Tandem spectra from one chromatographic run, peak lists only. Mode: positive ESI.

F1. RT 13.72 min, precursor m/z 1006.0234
268.9981: 26%; 349.0633: 3%; 351.0020: 13%; 433.0072: 31%; 515.0081: 100%; 597.0122: 39%; 679.0170: 44%; 761.0171: 19%; 843.0159: 15%; 925.0167: 4%

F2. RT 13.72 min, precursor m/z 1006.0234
269.0008: 15%; 433.0041: 15%; 474.9980: 7%; 515.0049: 62%; 597.0105: 17%; 679.0107: 58%; 760.1247: 4%; 761.0186: 29%; 843.0199: 100%; 925.0240: 26%

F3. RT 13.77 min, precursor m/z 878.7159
360.3590: 100%; 388.3949: 17%; 490.9593: 15%; 515.0047: 14%; 517.9865: 6%; 654.9680: 5%; 714.0920: 19%; 714.9303: 22%; 750.0181: 13%; 797.1638: 9%

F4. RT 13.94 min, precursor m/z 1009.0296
104.9916: 22%; 269.0003: 40%; 285.9751: 8%; 312.2016: 10%; 433.0003: 17%; 434.9814: 13%; 515.0065: 100%; 516.0064: 14%; 517.0120: 39%; 530.9767: 12%; 584.6144: 9%; 599.0188: 18%; 670.9379: 9%; 681.0179: 17%; 694.9783: 5%; 763.0197: 10%; 844.9944: 14%; 936.9951: 20%; 963.9681: 17%

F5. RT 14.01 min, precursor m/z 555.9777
128.9535: 7%; 228.9839: 100%; 268.9973: 10%; 371.2245: 8%; 392.9911: 24%; 393.0896: 19%; 474.9879: 37%; 508.9930: 5%

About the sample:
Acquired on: 6560 Q-TOF LC/MS
Study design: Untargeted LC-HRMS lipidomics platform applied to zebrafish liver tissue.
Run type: pooled QC
Study: Lipidomics of zebrafish liver tissues
